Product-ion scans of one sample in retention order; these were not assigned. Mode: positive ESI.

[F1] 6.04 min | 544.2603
485.223 : 100.0, 503.234 : 56.3, 467.212 : 36.4, 410.191 : 28.6
457.229 : 19.5, 352.185 : 14.4, 442.205 : 13.8, 426.186 : 13.0
465.197 : 12.2, 350.169 : 9.2, 439.221 : 8.7, 408.174 : 7.0
409.207 : 6.5, 453.197 : 6.5, 526.249 : 6.1, 421.208 : 5.6
407.190 : 5.2, 471.207 : 4.6, 449.200 : 4.4, 483.208 : 4.1
411.221 : 3.6, 462.266 : 3.5

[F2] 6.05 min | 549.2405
485.223 : 100.0, 503.233 : 82.2, 467.214 : 38.2, 410.191 : 28.1
457.227 : 19.3, 442.205 : 13.6, 465.197 : 11.6, 352.186 : 8.7
526.247 : 8.4, 350.169 : 8.4, 409.207 : 7.5, 411.220 : 7.1
449.201 : 7.1, 453.198 : 6.9, 483.205 : 6.5, 441.196 : 6.3
421.207 : 5.1, 439.218 : 5.0, 455.213 : 4.2, 408.173 : 3.9
395.191 : 3.5, 407.186 : 3.3

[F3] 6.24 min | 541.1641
261.909 : 100.0, 311.258 : 41.9, 498.123 : 36.9, 279.920 : 23.1
248.925 : 15.8, 206.891 : 14.8, 230.915 : 9.1, 462.150 : 8.7
213.932 : 8.0, 444.138 : 7.7, 268.975 : 7.4, 225.932 : 6.5
308.144 : 5.8, 302.936 : 5.6, 243.943 : 5.5, 121.101 : 5.2
230.891 : 4.8, 95.086 : 4.7, 304.951 : 4.7, 81.071 : 4.5
188.881 : 3.7, 97.102 : 3.5

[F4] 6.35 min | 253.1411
212.148 : 100.0, 253.140 : 30.1, 211.144 : 21.2, 86.097 : 14.6
87.100 : 8.8, 184.153 : 4.9, 98.061 : 3.2

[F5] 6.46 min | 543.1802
261.909 : 100.0, 500.139 : 31.5, 313.274 : 20.7, 279.920 : 19.9
206.891 : 12.2, 243.942 : 12.1, 302.936 : 7.7, 213.933 : 6.7
248.926 : 6.4, 268.976 : 5.5, 482.169 : 4.6, 95.086 : 4.5
225.932 : 4.2, 230.915 : 4.2, 230.892 : 3.8, 83.086 : 3.4
81.071 : 3.3, 231.943 : 3.3, 188.881 : 3.3

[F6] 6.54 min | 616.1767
616.177 : 100.0, 557.164 : 41.2, 498.148 : 12.1, 316.800 : 4.3
333.021 : 3.2

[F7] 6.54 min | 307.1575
229.002 : 100.0, 307.157 : 57.4, 214.986 : 51.3, 257.033 : 28.5
213.007 : 27.7, 247.012 : 26.4, 255.053 : 22.5, 239.059 : 18.5
225.043 : 16.7, 197.012 : 15.8, 232.996 : 14.2, 241.038 : 13.8
198.991 : 12.3, 230.981 : 11.6, 248.991 : 9.7, 283.086 : 9.6
267.091 : 9.4, 229.101 : 8.2, 266.183 : 7.3, 120.081 : 7.1
80.948 : 7.1, 275.043 : 6.6

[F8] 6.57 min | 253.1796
212.148 : 100.0, 253.180 : 68.1, 211.144 : 20.0, 86.097 : 16.2
87.100 : 9.1, 235.133 : 6.3, 184.153 : 4.5, 98.061 : 3.6

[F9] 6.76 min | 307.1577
229.002 : 100.0, 307.158 : 50.2, 214.986 : 47.0, 257.033 : 31.1
213.007 : 29.9, 247.012 : 27.9, 255.054 : 21.2, 239.059 : 19.9
232.997 : 18.7, 197.012 : 14.6, 225.043 : 13.5, 241.038 : 13.4
230.981 : 12.8, 267.090 : 10.8, 198.991 : 10.1, 248.992 : 9.1
275.043 : 8.1, 283.085 : 8.0, 229.102 : 5.5, 80.948 : 4.4
252.018 : 3.6, 210.991 : 3.4

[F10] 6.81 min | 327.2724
95.016 : 100.0, 327.275 : 40.1, 77.006 : 34.4, 118.032 : 11.5
105.034 : 8.8, 98.985 : 6.2, 105.070 : 5.4, 208.083 : 5.3
209.088 : 5.2, 277.217 : 4.5, 97.102 : 4.3, 95.086 : 4.0
83.086 : 3.9, 89.060 : 3.3, 309.262 : 3.1

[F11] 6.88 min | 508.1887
299.062 : 100.0, 223.064 : 81.4, 355.070 : 39.6, 297.082 : 34.3
225.043 : 30.0, 167.056 : 26.1, 371.103 : 16.1, 285.010 : 12.7
397.794 : 12.4, 281.051 : 10.1, 149.045 : 9.4, 415.806 : 7.7
325.811 : 7.6, 359.027 : 7.6, 91.058 : 6.6, 429.087 : 6.1
227.022 : 5.9, 223.042 : 5.1

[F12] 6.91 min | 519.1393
299.062 : 100.0, 167.056 : 35.8, 344.977 : 21.8, 91.058 : 16.9
149.045 : 15.7, 283.031 : 11.4, 415.037 : 10.6, 281.051 : 10.2
239.095 : 7.4, 359.028 : 7.2, 225.043 : 6.1, 223.064 : 3.3

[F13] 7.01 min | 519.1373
299.062 : 100.0, 167.056 : 33.7, 344.977 : 18.2, 91.058 : 14.4
149.045 : 12.0, 281.051 : 10.0, 283.031 : 9.9, 415.037 : 9.8
359.028 : 8.5, 239.096 : 7.3, 225.043 : 6.2

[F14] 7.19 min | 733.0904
438.780 : 100.0, 384.806 : 70.2, 456.790 : 23.0, 366.794 : 19.4
356.812 : 17.6, 479.808 : 10.0, 338.800 : 8.3, 407.822 : 5.1
393.780 : 4.3, 328.815 : 3.8, 307.372 : 3.7, 411.797 : 3.6

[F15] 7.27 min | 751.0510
426.799 : 100.0, 318.792 : 93.6, 336.803 : 92.5, 408.788 : 69.4
682.029 : 50.2, 700.040 : 36.2, 381.800 : 33.9, 308.808 : 31.7
363.790 : 25.9, 449.816 : 19.5, 572.006 : 8.0, 326.819 : 7.7
359.821 : 6.2, 444.808 : 6.1, 298.824 : 6.0, 574.022 : 5.1
706.693 : 4.7, 664.014 : 4.6, 525.001 : 4.4, 601.977 : 4.3
570.699 : 4.1, 518.476 : 3.9

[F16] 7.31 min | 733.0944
438.780 : 100.0, 384.806 : 72.3, 366.796 : 27.2, 356.810 : 19.2
456.789 : 18.5, 479.805 : 8.8, 338.800 : 7.2, 407.821 : 4.5
307.382 : 4.4, 411.793 : 3.0

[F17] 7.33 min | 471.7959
333.276 : 100.0, 363.287 : 54.1, 307.385 : 36.2, 307.357 : 23.1
307.326 : 21.8, 234.194 : 21.4, 315.976 : 21.0, 355.399 : 15.5

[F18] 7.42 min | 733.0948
438.781 : 100.0, 384.806 : 75.1, 366.795 : 25.2, 356.811 : 20.5
456.791 : 18.0, 479.809 : 15.9, 338.801 : 7.7, 328.815 : 4.8
307.363 : 4.3, 407.820 : 4.2, 411.795 : 3.6, 284.878 : 3.3
320.205 : 3.2, 393.784 : 3.1

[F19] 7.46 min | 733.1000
438.780 : 100.0, 384.806 : 58.9, 366.795 : 21.5, 456.790 : 20.8
356.811 : 17.6, 479.806 : 12.6, 338.801 : 9.5, 407.820 : 4.1
393.786 : 3.6

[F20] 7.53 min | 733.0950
438.780 : 100.0, 384.806 : 70.0, 366.796 : 22.9, 356.811 : 19.4
456.789 : 16.7, 479.805 : 11.9, 338.799 : 7.9, 407.821 : 6.4
393.784 : 5.6, 411.792 : 5.4, 363.794 : 3.8, 328.817 : 3.7
307.383 : 3.5, 284.880 : 3.4

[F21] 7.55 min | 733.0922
438.780 : 100.0, 384.806 : 69.1, 366.795 : 25.6, 356.812 : 21.8
456.791 : 20.4, 479.806 : 12.5, 338.800 : 8.7, 407.821 : 5.6
411.792 : 4.5, 328.816 : 3.3

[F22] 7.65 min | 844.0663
489.807 : 100.0, 336.803 : 79.0, 383.887 : 77.3, 471.796 : 73.5
381.801 : 72.2, 318.792 : 67.8, 363.790 : 65.1, 426.798 : 55.8
495.004 : 49.2, 221.961 : 44.0, 236.878 : 41.5, 254.888 : 35.6
252.872 : 27.8, 513.016 : 27.7, 408.788 : 27.1, 382.879 : 24.8
239.972 : 24.4, 149.023 : 21.6, 226.894 : 21.2, 308.808 : 20.4
285.816 : 18.4, 208.883 : 17.5

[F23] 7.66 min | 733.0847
438.781 : 100.0, 384.807 : 68.5, 336.804 : 32.8, 426.798 : 31.5
408.788 : 24.5, 318.792 : 23.0, 366.796 : 22.8, 456.790 : 18.9
356.811 : 17.7, 363.793 : 12.1, 308.808 : 10.3, 479.806 : 8.6
338.801 : 7.8, 381.802 : 6.9, 407.823 : 6.8, 710.057 : 5.9
411.793 : 5.5, 728.071 : 5.0, 343.132 : 4.3, 328.816 : 3.8
449.813 : 3.7, 591.532 : 3.6

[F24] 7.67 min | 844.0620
489.806 : 100.0, 336.803 : 87.0, 383.886 : 74.7, 471.796 : 71.6
381.802 : 67.8, 318.792 : 66.6, 363.790 : 65.0, 495.003 : 54.6
426.798 : 46.6, 221.961 : 41.5, 254.889 : 31.0, 236.879 : 28.1
252.873 : 26.9, 513.017 : 26.2, 239.972 : 25.3, 382.879 : 23.2
149.023 : 22.9, 226.894 : 22.2, 408.786 : 21.9, 308.807 : 20.4
253.881 : 18.3, 280.869 : 16.2

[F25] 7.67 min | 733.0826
438.781 : 100.0, 384.806 : 80.0, 366.796 : 26.8, 426.797 : 24.7
356.811 : 24.7, 318.793 : 22.9, 456.791 : 21.4, 336.804 : 19.6
408.788 : 13.3, 479.808 : 12.5, 308.808 : 9.7, 363.792 : 8.6
338.800 : 7.9, 381.803 : 7.6, 407.822 : 6.0, 710.057 : 4.9
284.881 : 4.2, 393.782 : 4.1, 591.531 : 4.0, 326.819 : 3.7

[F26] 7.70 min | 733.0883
438.780 : 100.0, 384.806 : 61.9, 366.796 : 20.2, 356.811 : 17.6
456.790 : 17.5, 479.809 : 9.0, 338.800 : 7.5, 407.822 : 5.5
328.817 : 5.1, 336.804 : 4.9, 426.799 : 4.6, 411.796 : 3.7
318.794 : 3.6, 284.882 : 3.2

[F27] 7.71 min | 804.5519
414.270 : 100.0, 413.267 : 91.0, 301.142 : 14.8, 561.487 : 7.0
302.144 : 5.8, 613.641 : 5.4, 541.651 : 5.0, 563.499 : 4.2
189.016 : 4.1, 171.006 : 4.0, 307.370 : 3.4

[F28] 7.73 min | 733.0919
438.781 : 100.0, 384.806 : 68.6, 356.811 : 18.7, 366.796 : 17.2
456.791 : 17.0, 479.809 : 9.6, 338.800 : 8.9, 407.822 : 4.9
307.378 : 3.3, 328.817 : 3.2, 591.524 : 3.0

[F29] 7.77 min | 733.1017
438.780 : 100.0, 384.806 : 67.1, 366.795 : 19.3, 356.811 : 18.0
456.792 : 17.2, 479.808 : 9.9, 338.803 : 6.5, 407.824 : 6.0
328.816 : 4.3, 284.882 : 3.6, 393.782 : 3.4

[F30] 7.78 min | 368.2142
311.143 : 100.0, 368.213 : 34.0, 312.151 : 8.8, 353.190 : 8.0

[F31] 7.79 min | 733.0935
438.780 : 100.0, 384.806 : 58.8, 366.795 : 21.8, 456.791 : 21.5
356.811 : 15.8, 479.805 : 9.3, 338.799 : 5.7, 407.822 : 4.6

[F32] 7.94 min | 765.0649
489.807 : 100.0, 471.797 : 77.9, 318.792 : 59.0, 336.803 : 58.9
381.801 : 46.7, 363.789 : 43.4, 426.798 : 34.1, 408.787 : 31.4
308.809 : 16.0, 397.796 : 13.9, 285.816 : 12.6, 325.812 : 12.1
404.817 : 8.7, 494.810 : 8.3, 359.818 : 8.1, 291.805 : 8.0
319.799 : 7.0, 309.816 : 6.4, 453.785 : 6.0, 449.811 : 6.0
415.805 : 5.7, 507.816 : 5.6

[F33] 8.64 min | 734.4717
734.470 : 100.0, 167.980 : 38.7, 413.207 : 15.7, 124.938 : 13.7
478.233 : 10.5, 185.991 : 9.0, 435.190 : 8.1, 415.223 : 6.1
301.212 : 4.1, 176.993 : 4.1, 437.204 : 3.7, 226.023 : 3.6
480.248 : 3.5, 142.948 : 3.3, 691.431 : 3.2, 299.197 : 2.4
95.086 : 2.3, 374.428 : 1.9, 164.899 : 1.8, 109.102 : 1.7
197.179 : 1.7, 280.767 : 1.5

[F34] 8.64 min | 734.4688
734.471 : 100.0, 167.980 : 32.6, 413.206 : 14.6, 124.938 : 14.1
185.990 : 10.8, 478.233 : 10.4, 435.189 : 9.8, 415.224 : 6.9
301.212 : 5.7, 691.430 : 3.9, 480.247 : 3.7, 176.992 : 3.3
299.197 : 2.6, 437.205 : 2.3, 387.189 : 2.2, 355.280 : 2.1
226.021 : 2.0, 524.476 : 1.6, 97.102 : 1.6, 81.070 : 1.5
277.243 : 1.5, 354.276 : 1.4

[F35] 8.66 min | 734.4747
734.471 : 100.0, 167.980 : 34.4, 185.990 : 13.5, 124.938 : 12.7
413.206 : 11.9, 478.230 : 10.0, 435.188 : 6.5, 415.223 : 6.0
301.212 : 5.4, 691.431 : 5.4, 176.993 : 5.0, 437.206 : 3.7
480.247 : 3.7, 299.197 : 3.2, 226.023 : 2.8, 307.370 : 2.1
142.949 : 2.1, 307.342 : 1.8, 575.508 : 1.6, 151.916 : 1.1
236.155 : 1.1, 669.565 : 1.1

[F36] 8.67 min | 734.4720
734.471 : 100.0, 167.980 : 33.3, 413.207 : 15.0, 124.938 : 11.4
185.991 : 10.5, 435.188 : 8.0, 478.232 : 7.9, 415.222 : 6.4
301.211 : 5.7, 437.203 : 4.4, 480.248 : 3.8, 691.430 : 3.3
176.993 : 3.0, 226.022 : 2.8, 142.948 : 2.0, 299.197 : 1.9
81.071 : 1.6, 666.412 : 1.5, 387.192 : 1.3, 458.265 : 1.2

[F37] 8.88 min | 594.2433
535.205 : 100.0, 553.217 : 39.7, 507.211 : 34.6, 517.197 : 32.5
492.188 : 14.4, 410.109 : 8.5, 576.229 : 5.5, 354.045 : 5.0
424.085 : 4.5, 502.169 : 4.3, 505.194 : 4.3, 491.178 : 4.2
533.188 : 3.4, 356.065 : 3.4

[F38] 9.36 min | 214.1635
149.940 : 100.0, 131.930 : 55.1, 214.163 : 17.5, 90.904 : 14.8
172.956 : 12.0, 86.097 : 6.1, 141.147 : 5.7, 186.169 : 5.6
167.951 : 5.3, 169.142 : 5.0, 168.138 : 4.4, 87.100 : 4.1

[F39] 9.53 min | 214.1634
149.940 : 100.0, 131.930 : 59.5, 214.163 : 26.6, 90.904 : 15.5
172.957 : 10.7, 86.097 : 9.8, 141.147 : 9.2, 169.142 : 9.0
186.169 : 7.8, 87.100 : 7.5, 168.138 : 7.1, 167.951 : 5.6
140.144 : 3.0

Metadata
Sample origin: Alteromonas
MS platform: Q Exactive
Sample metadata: extract: PPL SPE, acidified to pH 2; genotype: wild type; medium: iron-supplemented medium; method: native ESI with post-column iron addition
Title: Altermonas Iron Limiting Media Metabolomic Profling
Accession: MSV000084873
